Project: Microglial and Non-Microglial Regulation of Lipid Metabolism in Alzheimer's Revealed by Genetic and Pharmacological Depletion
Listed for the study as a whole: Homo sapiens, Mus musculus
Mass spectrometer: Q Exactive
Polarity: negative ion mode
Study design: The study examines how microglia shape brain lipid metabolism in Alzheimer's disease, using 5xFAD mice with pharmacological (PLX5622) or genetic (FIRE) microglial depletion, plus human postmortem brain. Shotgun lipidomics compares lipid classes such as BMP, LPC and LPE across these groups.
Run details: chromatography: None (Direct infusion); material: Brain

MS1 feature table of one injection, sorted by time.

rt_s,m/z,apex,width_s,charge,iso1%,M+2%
201,507.161,4.6e3,6,-,-,-
201,643.551,3.9e3,12,-,-,-
201,655.504,3.8e3,3,-,-,-
201,602.461,3.5e3,2,-,-,-
201,551.260,3.4e3,6,-,-,-
201,535.265,3.3e3,3,-,-,-
201,592.455,3.2e3,4,-,-,-
201,539.311,3.1e3,8,-,-,-
201,622.290,3.0e3,8,-,-,-
201,943.802,3.0e3,3,-,-,-
201,762.518,7.9e3,6,-,-,-
201,583.428,5.5e3,3,-,-,-
203,543.375,2.1e3,6,-,-,-
203,802.512,1.3e5,2,1,42,28
203,820.559,1.3e5,2,1,54,17
203,852.501,1.2e5,2,1,45,56
203,826.512,1.2e5,2,1,53,26
203,602.506,1.2e5,3,-,-,-
203,726.541,1.1e5,2,1,49,-
203,786.526,9.8e4,3,1,40,50
203,700.525,9.5e4,2,1,37,-
203,728.557,9.3e4,2,1,50,10
203,847.641,9.2e4,2,-,-,-
203,744.432,8.4e4,2,1,35,25
203,878.599,8.3e4,2,1,49,-
203,848.493,8.3e4,2,1,46,19
203,838.555,8.2e4,2,1,52,18
203,868.558,8.0e4,2,1,48,31
203,826.488,7.9e4,2,1,41,53
203,883.530,7.8e4,2,1,47,-
203,857.514,7.7e4,2,1,53,-
203,659.535,7.5e4,2,1,43,34
203,906.630,7.4e4,2,1,54,-
203,744.552,7.3e4,3,1,50,17
203,742.536,7.1e4,2,1,50,-
203,806.542,6.9e4,2,1,40,16
203,892.483,6.9e4,2,1,55,29
203,952.832,6.8e4,2,-,-,-
203,920.922,6.6e4,2,-,-,-
203,778.557,6.5e4,2,1,56,24
203,716.520,6.5e4,2,1,41,-
203,810.523,6.4e4,3,1,47,-
203,806.588,6.0e4,2,1,48,23
203,766.514,5.8e4,2,1,42,-
203,778.571,5.7e4,2,1,67,26
203,904.614,5.7e4,2,1,53,-
203,824.495,5.7e4,2,1,50,-
203,818.624,5.6e4,2,1,53,29
203,886.841,5.4e4,2,-,-,-
203,954.924,5.4e4,2,-,-,-
203,762.562,5.3e4,2,1,51,32
203,986.912,5.2e4,3,-,-,-
203,832.604,4.7e4,2,1,56,-
203,736.391,4.6e4,3,1,33,33
203,738.505,4.6e4,2,1,47,29
203,681.471,4.6e4,3,1,41,29
203,920.842,4.4e4,2,-,-,-
203,524.275,4.4e4,3,1,29,-
203,854.931,4.4e4,2,-,-,-
203,777.562,4.2e4,2,-,-,-
203,863.635,4.1e4,2,-,-,-
203,816.572,3.9e4,3,1,43,-
203,657.520,3.9e4,2,1,37,23
203,760.510,3.6e4,3,1,49,-
203,629.488,3.5e4,2,1,37,31
203,820.930,3.5e4,3,-,-,-
203,736.502,3.5e4,2,-,-,-
203,754.572,3.4e4,3,1,55,-
203,631.504,3.3e4,2,1,27,35
203,754.938,3.2e4,4,-,-,-
203,782.486,3.1e4,2,1,44,-
203,763.549,3.0e4,2,1,57,-
203,798.481,3.0e4,2,1,51,-
203,784.501,2.9e4,2,1,58,-
203,880.532,2.9e4,2,1,51,99
203,756.589,2.8e4,3,1,50,-
203,920.609,2.8e4,3,1,47,58
203,968.940,2.8e4,3,-,-,-
203,812.534,2.8e4,3,1,41,-
203,544.315,2.8e4,4,-,-,-
203,866.542,2.7e4,2,1,60,-
203,808.500,2.7e4,2,1,69,-
203,530.299,2.7e4,3,-,-,-
203,886.603,2.7e4,2,1,52,-
203,892.577,2.7e4,2,1,45,68
203,793.596,2.6e4,2,1,48,-
203,795.567,2.6e4,3,-,-,-
203,654.945,2.6e4,4,-,-,-
203,934.938,2.5e4,3,-,-,-
203,821.542,2.4e4,3,-,-,-
203,804.468,2.4e4,3,1,47,-
203,823.524,2.4e4,2,-,-,-
203,858.619,2.3e4,2,1,55,-
203,842.623,2.3e4,3,1,50,-
203,752.497,2.3e4,2,-,-,-
203,902.599,2.2e4,3,1,45,-
203,758.485,2.2e4,3,1,54,-
203,823.560,2.1e4,3,-,-,-
203,764.534,2.1e4,3,-,-,-
203,846.499,2.1e4,2,-,-,-
203,876.525,2.1e4,3,1,65,52
203,832.639,2.1e4,3,1,61,-
203,863.562,2.1e4,3,-,-,-
203,943.504,2.0e4,3,-,-,-
203,865.498,2.0e4,3,-,-,-
203,679.504,2.0e4,3,-,-,-
203,819.488,2.0e4,2,1,36,-
203,601.495,2.0e4,3,-,-,-
203,509.374,2.0e4,2,1,36,-
203,832.499,2.0e4,3,1,46,-
203,868.946,2.0e4,3,-,-,-
203,597.426,1.9e4,2,-,-,-
203,926.929,1.9e4,3,-,-,-
203,970.916,1.9e4,4,-,-,-
203,737.486,1.9e4,3,-,-,-
203,577.260,1.9e4,4,-,-,-
203,870.925,1.9e4,6,-,-,-
203,786.848,1.8e4,3,-,-,-
203,781.533,1.8e4,3,-,-,-
203,820.463,1.8e4,2,-,-,-
203,849.656,1.8e4,3,-,-,-
203,909.545,1.7e4,3,1,55,-
203,780.528,1.7e4,2,-,-,-
203,872.516,1.7e4,3,-,-,-
203,916.506,1.7e4,3,-,-,-
203,627.377,1.7e4,2,-,-,-
203,806.567,1.7e4,3,-,-,-
203,821.626,1.6e4,3,-,-,-
203,800.496,1.6e4,3,1,60,-
203,852.839,1.6e4,4,-,-,-
203,830.518,1.6e4,3,-,-,-
203,782.527,1.5e4,4,-,-,-
203,830.544,1.5e4,3,-,-,-
203,918.593,1.5e4,2,-,-,-
203,851.493,1.5e4,4,-,-,-
203,804.935,1.5e4,4,-,-,-
203,581.291,1.5e4,3,-,-,-
203,825.521,1.5e4,4,-,-,-
203,820.850,1.4e4,3,-,-,-
203,684.583,1.4e4,3,-,-,-
203,782.564,1.4e4,3,-,-,-
203,603.473,1.4e4,5,-,-,-
203,814.549,1.4e4,2,-,-,-
203,942.922,1.4e4,4,-,-,-
203,876.619,1.4e4,4,-,-,-
203,737.533,1.3e4,4,-,-,-
203,884.445,1.3e4,3,-,-,-
203,630.537,1.3e4,2,-,-,-
203,588.500,1.3e4,3,-,-,-
203,876.665,1.3e4,3,-,-,-
203,910.460,1.3e4,2,1,70,101
203,992.918,1.3e4,3,-,-,-
203,836.470,1.3e4,4,-,-,-
203,876.583,1.3e4,3,-,-,-
203,878.494,1.3e4,2,-,-,-
203,572.478,1.2e4,3,-,-,-
203,960.930,1.1e4,3,-,-,-
203,874.486,1.1e4,3,-,-,-
203,842.586,1.1e4,3,-,-,-
203,892.613,1.1e4,4,-,-,-
203,685.588,1.1e4,4,-,-,-
203,902.517,1.1e4,3,1,66,83
203,734.531,1.1e4,3,-,-,-
203,881.515,1.1e4,5,-,-,-
203,946.578,1.0e4,3,-,-,-
203,941.801,1.0e4,5,-,-,-
203,709.454,1.0e4,3,-,-,-
203,721.501,9.9e3,2,-,-,-
203,872.591,9.9e3,3,-,-,-
203,528.447,9.8e3,3,-,-,-
203,888.932,9.3e3,4,-,-,-
203,769.499,9.3e3,4,-,-,-
203,936.915,9.2e3,6,-,-,-
203,876.483,9.2e3,3,-,-,-
203,604.513,9.2e3,3,-,-,-
203,872.633,9.0e3,4,-,-,-
203,886.441,8.3e3,3,-,-,-
203,654.557,8.2e3,5,-,-,-
203,619.285,8.1e3,5,-,-,-
203,858.654,8.1e3,4,-,-,-
203,850.606,7.6e3,5,-,-,-
204,735.551,7.9e3,4,-,-,-
204,563.260,5.3e3,5,-,-,-
204,588.035,4.8e3,5,-,-,-
204,551.223,4.6e3,5,-,-,-
204,592.370,2.1e3,8,-,-,-
204,513.244,2.0e3,5,-,-,-
206,551.260,2.2e3,4,-,-,-
206,578.280,2.0e3,3,-,-,-
206,533.176,1.8e3,3,-,-,-
206,535.265,1.8e3,4,-,-,-
206,581.234,1.8e3,4,-,-,-
207,541.239,2.0e3,7,-,-,-
209,776.555,2.1e4,3,-,-,-
209,524.275,1.6e4,3,-,-,-
209,793.530,9.8e3,3,-,-,-
209,822.559,8.9e3,3,-,-,-
209,844.484,3.6e3,3,-,-,-
209,938.491,2.9e3,8,-,-,-
209,824.526,2.9e3,7,-,-,-
